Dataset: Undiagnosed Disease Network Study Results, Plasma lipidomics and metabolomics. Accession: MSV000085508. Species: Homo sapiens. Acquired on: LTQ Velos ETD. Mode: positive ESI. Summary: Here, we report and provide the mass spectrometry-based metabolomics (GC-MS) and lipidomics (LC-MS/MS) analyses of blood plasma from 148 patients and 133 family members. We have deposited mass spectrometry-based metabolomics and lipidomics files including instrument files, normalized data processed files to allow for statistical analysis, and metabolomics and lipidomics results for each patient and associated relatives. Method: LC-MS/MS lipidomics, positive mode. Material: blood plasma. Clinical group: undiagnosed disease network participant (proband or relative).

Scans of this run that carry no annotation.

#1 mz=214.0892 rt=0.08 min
"197.2272","999"
"179.1517","445"
"88.0634","382"
"157.0624","352"
"132.9739","245"
"172.0251","195"
"156.1269","133"
"154.1776","97"
"57.9781","92"
"169.9703","61"
"120.1485","48"
"140.1783","36"

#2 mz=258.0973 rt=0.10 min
"241.1508","999"
"240.0920","833"
"230.1841","375"
"186.2269","318"
"217.0295","286"
"123.1480","279"
"223.0847","278"
"198.0253","277"
"221.0629","224"
"202.0248","192"
"239.2202","191"
"224.2111","187"
"176.2042","161"
"148.1136","141"

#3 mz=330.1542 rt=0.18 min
"312.0874","999"
"186.0769","859"
"313.2336","499"
"244.9398","475"
"248.0327","442"
"288.9037","348"
"272.2839","236"
"256.1357","226"
"258.1986","210"
"290.0743","206"
"211.0231","205"
"269.8869","200"
"172.9446","192"
"295.1136","123"

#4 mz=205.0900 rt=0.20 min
"149.0955","999"
"147.0682","750"
"164.1181","654"
"177.0900","564"
"187.0602","408"
"145.1476","380"
"135.0739","347"
"75.9487","327"
"178.0037","198"
"165.0249","132"
"131.0707","69"

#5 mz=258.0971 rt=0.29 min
"241.2298","999"
"216.9625","449"
"189.1786","346"
"183.1512","290"
"216.0495","285"
"186.0940","220"
"197.0842","205"
"158.1625","162"
"148.0705","151"
"153.1604","145"
"141.0537","130"
"214.9216","110"
"157.0784","107"
"229.0527","89"

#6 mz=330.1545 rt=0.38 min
"186.0725","999"
"312.1167","794"
"311.2283","473"
"284.2540","333"
"313.2690","330"
"253.9979","322"
"244.8614","300"
"211.0005","270"
"288.3161","254"
"145.1736","216"
"272.1261","205"
"295.1555","180"
"207.1591","171"
"197.1999","157"

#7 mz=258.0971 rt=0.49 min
"239.1386","999"
"240.0984","723"
"197.9557","713"
"241.1493","625"
"215.0034","421"
"59.0238","404"
"147.0289","380"
"227.2408","340"
"187.0564","284"
"230.2750","267"
"186.1330","267"
"229.2096","236"
"202.1035","208"
"151.1049","178"

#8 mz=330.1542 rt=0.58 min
"248.0061","999"
"186.0530","983"
"313.1806","709"
"269.7143","559"
"311.3332","475"
"312.2174","412"
"248.9148","314"
"295.2224","274"
"211.0944","269"
"288.3143","242"
"252.0136","228"
"289.0863","216"
"258.2134","216"
"232.0721","214"

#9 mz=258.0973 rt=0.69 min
"240.0917","999"
"241.0791","841"
"217.0537","609"
"197.1972","463"
"241.8666","376"
"129.0120","247"
"184.1767","245"
"214.0783","234"
"170.1459","195"
"186.0821","171"
"198.0648","158"
"200.1064","141"
"220.1762","132"
"172.9988","101"

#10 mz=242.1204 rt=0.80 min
"182.1730","999"
"225.1987","710"
"196.1948","490"
"224.2840","486"
"206.0711","361"
"205.1722","358"
"144.0932","312"
"200.0895","309"
"199.0934","302"
"214.2133","270"
"154.1420","257"
"197.0379","227"
"123.1421","211"
"149.1691","194"

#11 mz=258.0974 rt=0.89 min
"241.1506","999"
"198.0964","954"
"239.1284","850"
"216.9077","776"
"186.0589","702"
"213.8700","514"
"216.2552","435"
"214.9874","422"
"128.9742","381"
"185.0358","310"
"178.0198","264"
"238.0168","261"
"104.0379","252"
"221.8875","211"

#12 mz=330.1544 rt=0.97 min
"186.0639","999"
"313.3167","707"
"211.0110","447"
"311.3656","328"
"271.0513","285"
"145.1252","249"
"294.1102","238"
"219.1098","219"
"187.1082","204"
"258.1104","197"
"164.9576","173"
"269.9897","168"
"272.1132","161"
"248.0991","161"

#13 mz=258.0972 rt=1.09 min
"241.2136","999"
"198.1559","521"
"217.0482","492"
"240.2995","356"
"196.9081","213"
"173.2046","194"
"215.1635","167"
"226.1846","167"
"175.1992","130"
"172.0173","129"
"112.8741","128"
"233.0979","128"
"230.2558","103"
"187.1772","103"

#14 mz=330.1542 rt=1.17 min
"247.9745","999"
"186.1279","983"
"313.2368","694"
"312.2368","591"
"270.0522","461"
"245.0290","374"
"164.9914","313"
"285.9329","287"
"311.3725","271"
"253.0917","268"
"254.2659","261"
"171.8548","247"
"272.2068","210"
"123.0760","189"

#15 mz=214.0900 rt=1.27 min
"196.1611","999"
"186.0782","343"
"100.0884","271"
"155.0838","248"
"172.9974","245"
"113.0818","243"
"122.9984","201"
"137.0519","116"
"146.0992","115"
"154.1339","113"
"128.1108","110"
"127.0932","101"
"85.9447","90"
"151.1008","85"

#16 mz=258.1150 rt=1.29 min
"241.0694","999"
"240.1526","566"
"186.1372","543"
"200.0539","361"
"161.1706","246"
"229.1104","237"
"239.2436","222"
"213.0977","214"
"180.9635","211"
"217.0320","203"
"175.0849","172"
"194.1811","145"
"196.8193","112"
"199.1205","90"

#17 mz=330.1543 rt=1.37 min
"312.2375","999"
"185.9842","836"
"269.9587","571"
"313.1810","465"
"289.1454","336"
"213.2410","256"
"165.1897","252"
"248.8260","251"
"311.2414","226"
"295.3141","221"
"227.2758","201"
"258.1318","188"
"254.1132","167"
"244.9926","166"

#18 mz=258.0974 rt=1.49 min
"241.0853","999"
"240.2382","687"
"223.2397","611"
"217.0339","446"
"213.2668","400"
"186.0717","362"
"161.0671","354"
"142.8583","301"
"135.0770","236"
"110.9669","224"
"214.8370","186"
"198.9786","114"
"159.1486","111"
"210.9587","79"

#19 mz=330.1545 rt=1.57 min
"270.1958","999"
"186.1520","960"
"312.3832","909"
"271.1272","878"
"245.0122","877"
"311.3645","829"
"248.1769","780"
"272.1959","525"
"313.1859","511"
"268.1912","365"
"258.1266","333"
"211.0486","315"
"254.0804","231"
"286.0513","228"

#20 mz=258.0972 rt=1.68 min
"241.1412","999"
"240.1806","936"
"216.8481","752"
"186.0676","651"
"215.0208","391"
"201.0890","387"
"155.1480","382"
"218.1454","382"
"249.8022","382"
"239.2245","376"
"104.1340","347"
"216.0695","283"
"187.1711","263"
"91.0988","252"

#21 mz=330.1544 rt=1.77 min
"312.2881","999"
"186.0956","977"
"248.1104","654"
"313.1847","607"
"254.0623","373"
"269.9667","297"
"295.1255","293"
"256.1257","252"
"266.2148","187"
"284.3133","178"
"123.9837","167"
"176.9554","167"
"249.0400","165"
"198.1039","146"

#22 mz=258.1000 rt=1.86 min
"241.2133","999"
"240.2066","757"
"213.1611","417"
"216.9242","393"
"187.2078","276"
"186.1602","223"
"215.0504","191"
"202.1168","175"
"239.2370","150"
"147.1479","147"
"212.1520","127"
"129.0069","125"
"184.0084","122"
"200.1237","122"

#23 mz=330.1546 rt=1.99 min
"312.1210","999"
"186.1129","706"
"313.1703","678"
"248.0897","445"
"256.0897","398"
"253.9824","388"
"210.9750","384"
"145.1715","304"
"311.0739","276"
"270.1273","273"
"248.9573","255"
"272.3147","235"
"210.0430","192"
"271.0616","191"

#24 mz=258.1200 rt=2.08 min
"241.2939","999"
"216.9639","262"
"159.1738","222"
"214.1088","163"
"199.0484","123"
"200.1031","103"
"216.1850","94"
"212.2613","66"
"59.0186","63"
"161.1319","48"
"171.2085","43"
"154.9264","32"
"168.1589","26"
"225.8428","25"

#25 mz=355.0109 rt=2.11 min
"308.9753","999"
"336.9545","775"
"294.8763","677"
"292.9641","514"
"311.0187","210"
"247.1397","105"
"281.3262","82"
"239.0205","65"
"267.1626","51"
"299.0313","37"
"265.0721","32"
"327.3189","29"
"199.1469","27"
"229.0836","21"

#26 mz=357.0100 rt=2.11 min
"357.0081","999"
"296.9870","184"
"311.0026","160"
"247.0922","111"
"267.0126","32"
"252.9970","21"
"338.9973","16"
"295.0088","16"
"143.0814","16"
"313.0184","15"
"295.9938","12"
"310.0088","12"
"240.9975","9"
"248.0961","8"

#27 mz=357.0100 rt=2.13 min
"310.9660","999"
"339.0298","713"
"296.9323","488"
"295.0100","336"
"247.3012","119"
"313.0547","112"
"340.0446","110"
"338.1247","69"
"283.2867","63"
"296.0014","61"
"312.2398","57"
"310.0215","54"
"240.9901","54"
"347.8037","40"

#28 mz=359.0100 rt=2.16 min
"359.0070","999"
"298.9857","330"
"313.0014","295"
"247.0921","262"
"269.0115","76"
"297.9888","55"
"143.0814","54"
"254.9958","54"
"312.0046","50"
"160.0604","29"
"248.0956","23"
"297.0069","23"
"201.0870","21"
"315.0167","20"

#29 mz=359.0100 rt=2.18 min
"313.0146","999"
"341.1286","911"
"342.1792","712"
"299.0343","359"
"296.9858","235"
"314.9764","231"
"311.9323","165"
"340.1395","163"
"339.0622","102"
"297.9393","89"
"242.9666","63"
"313.9482","58"
"296.0361","51"
"301.1968","49"

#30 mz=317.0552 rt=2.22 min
"271.0770","999"
"299.0591","971"
"288.9983","317"
"300.1350","181"
"257.0604","164"
"298.0745","127"
"256.1411","76"
"272.1732","57"
"302.1898","46"
"285.1228","45"
"276.1776","41"
"273.1817","32"
"228.1522","31"
"183.2296","30"

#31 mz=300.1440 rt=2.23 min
"300.1454","999"
"283.1485","219"
"282.1288","73"
"256.1039","49"
"255.1430","23"
"281.1190","21"
"240.2777","16"
"241.1592","15"
"272.1673","13"
"168.0213","13"
"226.2050","13"
"219.1948","12"
"284.0158","11"
"275.0387","10"

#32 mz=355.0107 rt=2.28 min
"308.9320","999"
"337.0849","749"
"323.0683","624"
"294.9715","387"
"292.9874","255"
"297.1804","155"
"281.3198","123"
"311.0489","112"
"336.1191","102"
"247.2077","67"
"239.0931","67"
"217.0728","62"
"309.8944","50"
"338.1663","49"

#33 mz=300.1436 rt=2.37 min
"283.1502","999"
"282.1631","201"
"241.1604","86"
"268.2139","55"
"285.1510","51"
"254.2241","47"
"239.1363","46"
"256.1391","43"
"272.2308","38"
"242.0839","36"
"255.1205","30"
"225.9486","25"
"215.1860","24"
"137.0585","22"

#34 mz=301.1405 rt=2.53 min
"301.1427","999"
"283.1376","160"
"255.1850","106"
"257.1388","70"
"245.1743","60"
"269.1771","28"
"284.1993","22"
"219.1042","18"
"266.2128","9"
"227.0123","9"
"140.1804","7"
"129.1458","5"
"184.1794","5"

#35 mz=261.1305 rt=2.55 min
"243.1039","999"
"179.0428","770"
"201.2040","328"
"215.1909","156"
"229.1671","138"
"205.0562","131"
"203.2471","123"
"218.9924","114"
"202.1185","98"
"217.0422","74"
"220.1041","64"
"176.0417","63"
"233.0936","60"
"244.2690","52"

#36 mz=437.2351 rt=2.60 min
"437.2318","999"
"428.9427","149"
"428.2401","122"
"355.0111","118"
"419.1961","79"
"377.1515","43"
"405.2260","38"
"393.0016","36"
"420.0883","32"
"379.1520","24"
"431.3323","19"
"356.1603","18"
"391.2351","18"
"289.1724","14"

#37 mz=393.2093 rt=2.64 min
"384.3438","999"
"228.9315","909"
"310.9276","648"
"154.9751","555"
"375.2172","509"
"361.1033","368"
"335.3328","235"
"333.2029","203"
"239.2239","159"
"337.0416","141"
"376.3160","130"
"347.2393","118"
"227.0455","94"
"385.2858","93"

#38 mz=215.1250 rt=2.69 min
"215.1251","999"
"214.1412","413"
"214.0895","127"
"215.0868","27"
"215.0945","26"
"215.1680","8"
"215.0632","7"
"215.1869","7"
"215.1773","6"
"215.0439","5"

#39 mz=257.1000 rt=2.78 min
"159.0619","999"
"211.2065","205"
"117.1178","152"
"131.0273","125"
"239.2424","101"
"197.2274","45"
"240.2391","37"
"225.1786","32"
"215.1589","27"
"71.0475","21"

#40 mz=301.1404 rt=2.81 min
"301.1445","999"
"284.1039","373"
"283.0932","251"
"241.0965","107"
"257.1402","73"
"255.1089","43"
"269.1837","25"
"292.7189","23"
"240.2325","21"
"227.0144","19"
"245.0182","18"
"241.9982","15"
"85.1156","13"
"273.2458","12"

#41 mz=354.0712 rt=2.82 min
"321.1552","999"
"170.0251","940"
"336.1667","541"
"138.1058","446"
"337.2812","395"
"320.1938","228"
"322.1991","219"
"185.1364","163"
"158.1467","132"
"319.3108","125"
"295.0611","119"
"309.2757","106"
"140.1507","97"
"293.2567","92"

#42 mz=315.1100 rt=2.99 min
"255.0927","999"
"297.0875","395"
"283.0314","311"
"256.1189","213"
"85.0388","193"
"153.1293","106"
"287.1801","69"
"274.1259","48"
"298.1046","33"
"135.1357","27"

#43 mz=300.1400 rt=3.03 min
"283.1365","999"
"259.0904","58"
"255.2673","21"

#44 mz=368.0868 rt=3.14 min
"368.0909","999"
"184.0425","204"
"288.1563","124"
"351.2677","97"
"350.3050","95"
"323.9966","76"
"349.1581","70"
"152.0988","60"
"334.1198","40"
"175.0632","38"
"233.1835","36"
"309.1447","36"
"335.2162","32"
"92.0258","30"

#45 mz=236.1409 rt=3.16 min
"132.0502","999"
"200.2152","312"
"104.1069","289"
"218.1683","95"
"171.1832","38"

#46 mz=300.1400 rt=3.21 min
"283.0896","999"
"300.1416","367"
"169.1829","75"
"282.0862","66"
"254.1728","37"
"255.1585","29"
"272.1338","27"
"241.1612","23"

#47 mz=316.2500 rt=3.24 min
"257.1564","999"
"85.0287","241"
"155.1294","79"
"256.1281","51"
"298.1709","33"
"299.1770","22"

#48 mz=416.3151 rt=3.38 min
"398.0145","999"
"399.1512","687"
"357.0782","609"
"375.2475","436"
"341.2787","359"
"358.1244","323"
"339.2548","296"
"323.2201","253"
"262.8619","252"
"381.3317","247"
"359.1923","226"
"119.0759","206"
"120.1381","192"
"374.2298","178"

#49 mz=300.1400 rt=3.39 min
"283.0065","999"
"255.2349","26"

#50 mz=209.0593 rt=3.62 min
"149.0237","999"
"191.0091","838"
"166.9758","509"
"192.1492","21"

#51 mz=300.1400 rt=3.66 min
"300.1427","999"
"283.1935","845"
"272.0793","51"
"259.0014","45"
"226.2308","37"
"265.1265","30"
"255.1204","24"
"191.2284","23"
"199.1704","22"
"135.0290","19"

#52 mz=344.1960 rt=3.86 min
"285.1500","999"
"284.1992","701"
"327.2651","366"
"262.8852","128"
"283.3433","101"
"182.2362","95"
"326.2078","86"
"94.0989","60"
"312.2068","59"
"313.2641","58"
"86.0755","58"
"302.7492","50"
"301.1152","44"
"286.2113","43"

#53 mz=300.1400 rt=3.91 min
"283.1683","999"
"259.0461","35"
"168.0749","30"
"240.0695","30"
"223.1923","29"

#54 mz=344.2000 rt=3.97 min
"285.2061","999"
"312.1014","301"
"284.1934","226"
"183.1743","184"
"144.1020","142"
"283.1898","57"
"109.1007","40"
"201.1850","38"
"95.0853","28"
"145.1052","22"

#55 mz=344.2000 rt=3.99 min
"285.2157","999"
"85.0674","188"
"183.1623","97"
"284.2849","93"
"327.2279","76"
"326.1612","42"

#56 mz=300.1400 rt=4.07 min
"283.2234","999"
"258.9957","94"
"242.1444","91"
"255.2887","90"
"282.1994","82"
"240.0526","68"
"241.0776","40"
"256.1172","36"
"228.0839","32"
"200.0406","30"
"257.2066","30"
"286.3077","29"
"225.2712","28"
"277.3006","28"

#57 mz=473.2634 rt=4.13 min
"455.3735","999"
"437.2224","574"
"415.0666","436"
"429.1324","304"
"357.0807","266"
"454.4526","227"
"431.1237","147"
"456.2697","141"
"417.2488","131"
"343.2745","110"
"413.4441","101"
"416.0415","100"
"377.3411","99"
"438.3298","90"

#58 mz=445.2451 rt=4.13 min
"445.2441","999"
"427.3186","682"
"409.3099","415"
"341.0157","285"
"385.3087","227"
"300.1433","199"
"399.3276","184"
"329.2448","167"
"359.0328","154"
"387.1385","153"
"204.9342","119"
"149.0441","101"
"352.0995","88"
"155.0038","84"

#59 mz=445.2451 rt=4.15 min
"427.3027","999"
"428.9746","802"
"409.3811","260"
"385.1425","230"
"363.0539","111"
"387.0075","109"
"399.2104","88"
"333.0689","77"
"403.2482","77"
"329.2552","63"
"436.8728","59"
"417.2811","59"
"331.3510","45"
"317.1780","44"

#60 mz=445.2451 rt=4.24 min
"445.2442","999"
"427.3205","775"
"409.3066","396"
"197.0802","347"
"385.3074","294"
"300.1441","283"
"341.0184","282"
"329.2457","234"
"399.3213","184"
"387.1349","159"
"385.1785","137"
"349.3369","121"
"134.9424","105"
"173.8836","100"

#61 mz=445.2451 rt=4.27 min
"427.2854","999"
"429.0751","779"
"409.3069","316"
"385.1866","221"
"333.1790","138"
"387.1010","123"
"428.2705","120"
"436.6649","119"
"329.2754","101"
"363.0121","86"
"399.3461","74"
"417.4118","70"
"413.3997","65"
"368.6525","51"

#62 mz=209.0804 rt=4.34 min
"149.0464","999"
"191.0116","779"
"167.0147","433"

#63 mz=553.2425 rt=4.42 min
"495.1900","999"
"439.1272","478"
"369.1823","176"
"133.0858","75"
"164.9188","70"
"493.4656","56"
"313.1186","55"
"300.0529","47"

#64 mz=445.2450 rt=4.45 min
"428.9561","999"
"427.3340","842"
"409.3565","311"
"399.2722","176"
"384.9757","140"
"333.1365","130"
"387.0999","112"
"436.6891","105"
"417.3128","89"
"401.2311","84"
"385.9253","80"
"363.0092","77"
"315.2401","59"
"389.2321","55"

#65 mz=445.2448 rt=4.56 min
"427.3153","999"
"429.1190","863"
"385.0048","226"
"387.2209","192"
"391.3726","190"
"409.2332","182"
"341.0791","148"
"399.3922","147"
"329.3015","113"
"215.1345","93"
"333.2778","80"
"223.0125","77"
"331.1415","66"
"285.0275","66"

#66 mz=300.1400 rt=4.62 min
"283.1135","999"
"282.2714","482"
"258.7675","200"
"256.1335","135"
"225.2147","115"
"268.2802","105"
"284.0938","99"
"226.0215","84"
"236.1653","79"
"241.7839","76"
"191.0911","72"
"168.0106","71"
"183.0419","69"
"196.0733","65"

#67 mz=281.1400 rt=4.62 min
"165.0730","999"
"281.1390","684"
"128.1067","262"
"166.0764","134"
"193.0679","92"
"146.0723","29"
"129.1103","24"

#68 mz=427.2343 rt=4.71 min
"315.1845","999"
"185.0870","739"
"409.2259","377"
"410.2894","269"
"297.2044","248"
"269.1418","217"
"203.0808","147"
"391.2957","103"
"367.1137","100"
"334.2375","95"
"345.0347","77"
"369.0272","58"
"128.9849","41"
"335.0426","38"

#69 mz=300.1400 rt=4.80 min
"283.2700","999"
"282.2791","582"
"239.9034","199"
"258.2248","166"
"212.1093","147"
"255.1427","130"
"195.0837","120"
"227.2417","109"
"124.1665","100"
"258.9542","95"
"139.1132","82"
"168.0903","81"
"90.0972","78"
"232.9347","74"

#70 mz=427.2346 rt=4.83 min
"315.2019","999"
"185.0945","663"
"409.2230","609"
"410.2056","323"
"297.1886","231"
"333.9914","220"
"269.1550","181"
"203.0894","168"
"369.0048","114"
"367.1561","101"
"391.4152","85"
"313.3011","65"
"287.1458","53"
"334.7090","43"

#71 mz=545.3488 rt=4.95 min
"488.0775","999"
"478.2791","670"
"527.4104","367"
"485.1591","320"
"526.6608","241"
"487.3823","211"
"495.1785","164"
"536.1400","115"
"482.7328","114"
"509.5694","96"
"473.3410","92"
"350.1225","83"
"501.1348","82"
"377.1665","67"

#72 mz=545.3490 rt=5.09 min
"478.2729","999"
"527.4001","610"
"485.1617","326"
"487.9579","315"
"495.4092","287"
"503.0220","276"
"487.1617","259"
"444.9742","228"
"472.6530","166"
"526.4108","132"
"489.1485","122"
"501.0821","120"
"509.5144","115"
"320.6809","105"

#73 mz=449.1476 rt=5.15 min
"393.0616","999"
"355.9558","162"
"431.3437","144"
"430.3427","39"
"413.3602","30"
"356.7597","25"

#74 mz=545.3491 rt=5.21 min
"478.2708","999"
"498.9035","585"
"535.8050","400"
"479.0863","381"
"527.4491","360"
"487.1425","295"
"444.7840","267"
"536.5895","227"
"485.1881","209"
"355.4095","208"
"464.0150","189"
"488.2213","182"
"526.1837","168"
"523.1040","131"

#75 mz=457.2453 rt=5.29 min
"439.3258","999"
"343.2694","261"
"410.3835","182"
"399.2259","149"
"440.2566","128"
"411.1859","118"
"156.1817","114"
"397.2632","114"
"421.4462","111"
"438.3522","100"
"412.9579","95"
"369.2711","83"
"448.3957","63"
"375.0731","62"

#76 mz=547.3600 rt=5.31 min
"529.4332","999"
"530.3638","907"
"528.6111","392"
"498.8362","160"
"487.2354","151"
"541.0155","131"
"538.4934","115"
"403.2141","70"
"371.2108","60"
"488.2827","56"
"323.2350","52"
"499.4650","47"
"475.8637","43"
"488.9834","43"

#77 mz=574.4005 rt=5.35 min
"507.5605","999"
"556.4121","281"
"557.3871","114"
"555.5145","100"
"492.2417","57"
"514.2839","53"
"516.2529","50"
"488.3449","41"
"517.3973","41"
"515.2062","35"
"493.1307","35"
"529.2925","32"
"502.7054","31"
"379.1344","27"

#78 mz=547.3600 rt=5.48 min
"529.4587","999"
"530.3992","907"
"547.3596","438"
"528.5635","340"
"487.1398","117"
"541.2338","67"
"371.2059","54"
"489.1461","47"
"538.0370","40"
"262.2434","37"
"502.5940","35"
"464.9069","34"
"280.3116","34"
"403.1859","34"

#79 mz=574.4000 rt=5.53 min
"556.5092","999"
"555.4222","478"
"481.4319","401"
"565.5129","361"
"557.4612","342"
"518.1990","221"
"488.3059","209"
"480.7524","191"
"512.5375","183"
"514.3412","169"
"531.0195","141"
"502.4858","137"
"488.9900","122"
"529.6912","121"

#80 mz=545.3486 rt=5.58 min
"444.7860","999"
"527.4093","320"
"488.7422","262"
"514.7476","251"
"485.2303","200"
"244.1600","189"
"345.3368","169"
"501.4265","142"
"459.2534","132"
"500.3660","132"
"483.5108","112"
"526.3549","109"
"310.3217","109"
"357.2779","99"

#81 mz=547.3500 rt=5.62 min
"529.4283","999"
"530.3693","848"
"528.4377","292"
"538.4725","291"
"487.2010","127"
"447.2287","89"
"488.5524","81"
"446.5258","73"
"371.1889","67"
"309.3539","47"
"539.5831","43"
"510.6613","42"
"314.9361","39"
"503.3980","36"

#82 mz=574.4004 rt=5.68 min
"524.7391","999"
"520.4473","532"
"556.4659","201"
"555.4407","124"
"381.3378","122"
"559.3839","100"
"488.4143","92"
"351.8537","81"
"557.4193","76"
"378.7440","75"
"548.6094","70"
"221.1558","60"
"396.0610","58"
"411.2322","49"

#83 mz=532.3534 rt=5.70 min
"375.1716","999"
"431.2338","867"
"487.2964","314"
"532.3547","69"
"319.1082","45"

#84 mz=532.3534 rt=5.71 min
"487.2698","999"
"431.2306","220"
"487.9852","29"
"515.3856","21"

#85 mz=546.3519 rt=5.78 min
"529.3664","999"
"538.1920","705"
"530.3866","700"
"528.5049","241"
"538.9097","164"
"487.1243","80"
"488.4033","61"
"475.1115","51"
"283.7760","33"
"371.2041","32"
"373.4234","28"
"280.2787","28"
"493.7780","28"
"502.3348","28"

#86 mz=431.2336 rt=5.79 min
"375.1717","999"
"319.1089","542"
"263.0463","87"

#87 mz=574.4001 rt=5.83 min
"556.4305","999"
"524.7675","437"
"557.4205","375"
"520.5234","373"
"488.3397","249"
"555.5773","236"
"548.2114","141"
"514.1892","100"
"390.0104","85"
"481.4462","82"
"539.4467","74"
"396.8775","72"
"477.3768","70"
"381.3528","65"

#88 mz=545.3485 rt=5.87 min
"526.4404","999"
"450.4669","342"
"527.3172","233"
"484.3741","113"
"184.1978","112"
"519.0397","109"
"363.1158","108"
"391.3292","104"
"405.1963","87"
"460.3754","80"
"186.1849","71"
"431.2858","70"
"528.2787","67"
"504.3912","52"

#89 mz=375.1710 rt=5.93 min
"319.1089","999"
"375.1718","589"
"263.0465","464"

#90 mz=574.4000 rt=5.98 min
"481.0547","999"
"481.8125","223"
"556.4590","162"
"488.2598","122"
"574.4011","83"
"472.3546","63"
"555.4188","63"
"565.1889","59"
"507.4225","51"
"486.5596","42"
"487.3375","40"
"467.0512","31"
"501.9228","29"
"557.3585","26"

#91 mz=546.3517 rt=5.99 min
"529.3802","999"
"530.3211","954"
"528.5078","232"
"538.2811","128"
"488.4214","99"
"487.1979","79"
"511.3249","52"
"371.2699","52"
"184.1165","50"
"403.2380","45"
"525.0026","41"
"335.2162","38"
"447.2299","38"
"295.2645","38"
